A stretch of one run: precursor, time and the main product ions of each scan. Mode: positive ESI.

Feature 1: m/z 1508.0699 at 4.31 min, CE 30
* 86.0966 -> 11;
* 125.0002 -> 4;
* 184.0734 -> 100;
* 754.5380 -> 23;
* 1508.0883 -> 7

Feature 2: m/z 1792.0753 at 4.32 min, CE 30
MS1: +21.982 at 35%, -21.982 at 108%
* 265.0084 -> 5;
* 283.0192 -> 100;
* 284.0215 -> 9;
* 304.1890 -> 5;
* 304.2292 -> 4;
* 625.5162 -> 6;
* 647.5015 -> 14;
* 648.5046 -> 12;
* 907.5308 -> 44;
* 908.5323 -> 40

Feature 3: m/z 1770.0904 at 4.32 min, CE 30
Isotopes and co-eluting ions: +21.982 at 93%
* 79.0542 -> 8;
* 81.0700 -> 12;
* 83.0856 -> 7;
* 91.0543 -> 12;
* 93.0700 -> 8;
* 95.0857 -> 11;
* 97.1011 -> 6;
* 105.0699 -> 6;
* 107.0854 -> 4;
* 109.1013 -> 7;
* 119.0854 -> 7;
* 121.1011 -> 5;
* 133.1012 -> 5;
* 203.1790 -> 6;
* 304.2117 -> 4;
* 339.2895 -> 29;
* 625.5191 -> 100

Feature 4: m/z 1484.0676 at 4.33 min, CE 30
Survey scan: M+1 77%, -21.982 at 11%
* 86.0963 -> 11;
* 184.0735 -> 100;
* 304.2143 -> 11;
* 730.5366 -> 4

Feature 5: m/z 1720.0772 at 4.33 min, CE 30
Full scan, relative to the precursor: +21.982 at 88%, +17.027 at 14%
* 72.3014 -> 6;
* 78.5711 -> 6;
* 79.0543 -> 10;
* 81.0697 -> 37;
* 83.0854 -> 12;
* 85.1011 -> 7;
* 91.0541 -> 7;
* 93.0699 -> 13;
* 95.0856 -> 41;
* 97.1011 -> 9;
* 98.0597 -> 6;
* 105.0700 -> 9;
* 109.1014 -> 13;
* 119.0854 -> 7;
* 121.1016 -> 8;
* 135.1167 -> 9;
* 149.1329 -> 7;
* 304.1983 -> 29;
* 339.2889 -> 42;
* 340.2906 -> 8;
* 575.5025 -> 100;
* 576.5075 -> 71;
* 625.5167 -> 74;
* 626.5240 -> 71;
* 732.0682 -> 7;
* 924.3016 -> 7;
* 1151.7605 -> 6

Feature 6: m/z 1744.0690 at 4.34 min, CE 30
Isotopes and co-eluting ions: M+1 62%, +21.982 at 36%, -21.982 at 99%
* 81.0137 -> 5;
* 81.0698 -> 7;
* 83.0855 -> 6;
* 95.0852 -> 8;
* 110.5619 -> 5;
* 153.6521 -> 6;
* 153.8418 -> 6;
* 179.3818 -> 6;
* 205.0630 -> 6;
* 283.0193 -> 100;
* 284.0216 -> 12;
* 304.1935 -> 29;
* 313.2731 -> 7;
* 332.3958 -> 6;
* 339.2887 -> 8;
* 360.2528 -> 6;
* 399.8338 -> 6;
* 599.5009 -> 32;
* 625.5164 -> 32;
* 648.4958 -> 6;
* 713.7756 -> 7;
* 858.5167 -> 9;
* 908.5273 -> 27;
* 909.5383 -> 7

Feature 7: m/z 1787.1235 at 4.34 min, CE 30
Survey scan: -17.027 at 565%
* 79.0543 -> 11;
* 81.0699 -> 23;
* 83.0854 -> 7;
* 91.0542 -> 23;
* 92.4111 -> 5;
* 93.0700 -> 13;
* 95.0855 -> 27;
* 97.1013 -> 7;
* 105.0699 -> 8;
* 107.0849 -> 9;
* 109.1013 -> 10;
* 121.1014 -> 7;
* 143.1204 -> 6;
* 144.9972 -> 6;
* 286.9915 -> 7;
* 304.1896 -> 22;
* 304.2313 -> 13;
* 321.3048 -> 6;
* 339.2900 -> 47;
* 340.2951 -> 7;
* 452.5247 -> 6;
* 605.8402 -> 6;
* 625.5163 -> 100;
* 626.5236 -> 86;
* 678.5136 -> 7;
* 713.1877 -> 9;
* 1428.0453 -> 6

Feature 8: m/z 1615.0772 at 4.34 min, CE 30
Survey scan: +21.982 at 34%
* 86.0964 -> 6;
* 88.4504 -> 4;
* 108.9795 -> 4;
* 123.6759 -> 4;
* 162.6006 -> 4;
* 184.0732 -> 100;
* 193.8649 -> 4;
* 257.2754 -> 4;
* 257.8610 -> 4;
* 304.1816 -> 4;
* 304.2171 -> 26;
* 346.2540 -> 4;
* 455.2756 -> 4;
* 730.5350 -> 18;
* 1474.0150 -> 5;
* 1561.4269 -> 5

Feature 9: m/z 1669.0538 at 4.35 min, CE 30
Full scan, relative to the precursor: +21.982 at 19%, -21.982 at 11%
* 72.9391 -> 6;
* 83.0854 -> 7;
* 91.0544 -> 9;
* 95.0849 -> 8;
* 128.3197 -> 9;
* 135.0417 -> 5;
* 137.9167 -> 6;
* 207.5411 -> 6;
* 304.1890 -> 8;
* 304.2225 -> 23;
* 313.2735 -> 33;
* 575.4998 -> 30;
* 599.5018 -> 100;
* 600.5076 -> 65;
* 697.6216 -> 8;
* 710.7093 -> 12;
* 813.5358 -> 8

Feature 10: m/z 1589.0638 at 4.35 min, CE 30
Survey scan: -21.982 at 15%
* 95.1197 -> 16;
* 95.1339 -> 14;
* 184.0731 -> 100;
* 304.1878 -> 27;
* 304.2287 -> 41;
* 305.5552 -> 13;
* 329.4980 -> 18;
* 398.3913 -> 14

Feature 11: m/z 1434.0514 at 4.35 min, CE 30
* 86.0964 -> 12;
* 184.0734 -> 100;
* 304.1967 -> 9;
* 712.1810 -> 4;
* 730.5362 -> 9;
* 1434.0378 -> 4

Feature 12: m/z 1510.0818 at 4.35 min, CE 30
* 86.0963 -> 9;
* 124.9998 -> 5;
* 184.0733 -> 100;
* 304.1956 -> 6;
* 730.5359 -> 13;
* 780.5522 -> 11;
* 1510.0736 -> 6

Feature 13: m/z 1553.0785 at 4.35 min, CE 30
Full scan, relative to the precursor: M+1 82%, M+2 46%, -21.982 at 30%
* 86.0963 -> 5;
* 184.0732 -> 100;
* 304.1906 -> 5;
* 304.2297 -> 8;
* 730.5363 -> 13

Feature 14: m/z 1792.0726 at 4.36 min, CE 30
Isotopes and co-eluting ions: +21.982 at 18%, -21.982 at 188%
* 265.0084 -> 5;
* 283.0189 -> 100;
* 284.0220 -> 6;
* 339.2886 -> 5;
* 625.5193 -> 6;
* 647.5004 -> 16;
* 648.5068 -> 11;
* 907.5301 -> 34;
* 908.5357 -> 38

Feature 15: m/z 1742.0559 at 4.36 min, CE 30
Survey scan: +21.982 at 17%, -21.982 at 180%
* 283.0187 -> 100;
* 304.1914 -> 6;
* 304.2296 -> 7;
* 647.5002 -> 16;
* 857.5149 -> 25;
* 907.5251 -> 44

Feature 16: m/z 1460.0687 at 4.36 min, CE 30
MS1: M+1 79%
* 86.0964 -> 9;
* 124.9998 -> 4;
* 184.0733 -> 100;
* 730.5388 -> 21;
* 1460.0643 -> 8

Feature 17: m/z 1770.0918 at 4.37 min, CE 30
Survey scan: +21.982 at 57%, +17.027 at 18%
* 79.0544 -> 9;
* 81.0699 -> 14;
* 83.0859 -> 8;
* 91.0543 -> 14;
* 93.0698 -> 10;
* 95.0855 -> 18;
* 97.1014 -> 6;
* 105.0697 -> 8;
* 107.0857 -> 5;
* 109.1011 -> 7;
* 119.0855 -> 10;
* 121.1013 -> 11;
* 133.1009 -> 7;
* 135.1169 -> 6;
* 203.1802 -> 7;
* 265.2524 -> 5;
* 339.2893 -> 51;
* 340.2926 -> 14;
* 625.5189 -> 100;
* 626.5220 -> 73

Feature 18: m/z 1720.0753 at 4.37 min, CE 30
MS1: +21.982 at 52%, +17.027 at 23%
* 79.0542 -> 16;
* 81.0698 -> 27;
* 83.0854 -> 16;
* 91.0541 -> 5;
* 93.0699 -> 7;
* 95.0855 -> 24;
* 97.1011 -> 6;
* 107.0861 -> 7;
* 107.4112 -> 4;
* 109.1012 -> 10;
* 121.1013 -> 10;
* 135.1167 -> 8;
* 144.6008 -> 5;
* 203.1790 -> 5;
* 300.6234 -> 4;
* 304.2202 -> 19;
* 339.2895 -> 39;
* 406.3817 -> 4;
* 444.0950 -> 5;
* 452.4705 -> 5;
* 575.5047 -> 100;
* 625.5180 -> 67

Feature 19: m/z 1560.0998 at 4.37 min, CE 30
* 86.0964 -> 11;
* 124.9998 -> 5;
* 184.0733 -> 100;
* 780.5534 -> 14;
* 1560.0978 -> 4

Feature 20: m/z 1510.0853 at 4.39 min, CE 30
* 86.0965 -> 10;
* 124.9999 -> 6;
* 184.0734 -> 100;
* 730.5386 -> 11;
* 780.5552 -> 11;
* 1510.0807 -> 5

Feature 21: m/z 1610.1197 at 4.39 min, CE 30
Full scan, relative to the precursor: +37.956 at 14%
* 86.0964 -> 13;
* 124.9993 -> 7;
* 184.0734 -> 100;
* 304.2083 -> 12;
* 780.5500 -> 13;
* 830.5670 -> 8

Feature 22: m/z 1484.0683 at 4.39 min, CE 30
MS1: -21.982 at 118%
* 86.0966 -> 10;
* 184.0734 -> 100;
* 304.2034 -> 13;
* 710.6281 -> 5;
* 1484.0604 -> 5

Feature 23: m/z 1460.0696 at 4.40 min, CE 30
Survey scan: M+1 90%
* 86.0964 -> 11;
* 124.9998 -> 7;
* 184.0734 -> 100;
* 730.5312 -> 11

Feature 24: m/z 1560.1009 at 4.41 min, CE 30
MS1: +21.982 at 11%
* 86.0964 -> 12;
* 124.9997 -> 7;
* 184.0733 -> 100;
* 780.5531 -> 13;
* 1560.0990 -> 4

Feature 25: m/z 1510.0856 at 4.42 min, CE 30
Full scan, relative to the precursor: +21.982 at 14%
* 86.0965 -> 12;
* 124.9999 -> 6;
* 184.0733 -> 100;
* 730.5382 -> 10;
* 780.5525 -> 10;
* 1510.0841 -> 5

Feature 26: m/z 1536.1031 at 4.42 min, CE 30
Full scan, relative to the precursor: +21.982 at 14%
* 86.0965 -> 11;
* 124.9997 -> 5;
* 184.0733 -> 100;
* 756.5495 -> 5;
* 780.5530 -> 7

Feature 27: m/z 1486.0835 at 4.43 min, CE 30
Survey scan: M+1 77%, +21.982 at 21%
* 86.0966 -> 14;
* 124.9997 -> 6;
* 184.0734 -> 100;
* 304.2055 -> 6;
* 730.5410 -> 8;
* 756.5540 -> 8;
* 1486.0634 -> 5

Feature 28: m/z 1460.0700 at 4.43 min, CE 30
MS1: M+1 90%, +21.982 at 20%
* 86.0965 -> 14;
* 125.0001 -> 6;
* 184.0733 -> 100;
* 730.5374 -> 14

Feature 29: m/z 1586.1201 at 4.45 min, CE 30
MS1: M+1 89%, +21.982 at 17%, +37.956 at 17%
* 86.0965 -> 14;
* 124.9998 -> 6;
* 184.0734 -> 100;
* 780.5546 -> 9;
* 806.5723 -> 10

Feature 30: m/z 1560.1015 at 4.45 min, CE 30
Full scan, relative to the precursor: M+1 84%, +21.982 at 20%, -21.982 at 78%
* 86.0966 -> 16;
* 124.9996 -> 5;
* 146.9819 -> 5;
* 184.0734 -> 100;
* 780.5505 -> 18

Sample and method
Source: Homo sapiens
Acquired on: Thermo Q Exactive HF hybrid Orbitrap
Study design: Human iPSC-derived cardiomyocytes with HADHA mutation or knockout were compared with wild type after fatty acid supplementation. Untargeted lipidomics was used to study fatty acid oxidation defects and cardiolipin remodeling.
Treatment: fatty acid supplementation
Method: reversed phase C18, positive mode
Mass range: highmz
Material: iPSC-derived cardiomyocytes
Genotype: HADHA mutant
Time: 12 days
Data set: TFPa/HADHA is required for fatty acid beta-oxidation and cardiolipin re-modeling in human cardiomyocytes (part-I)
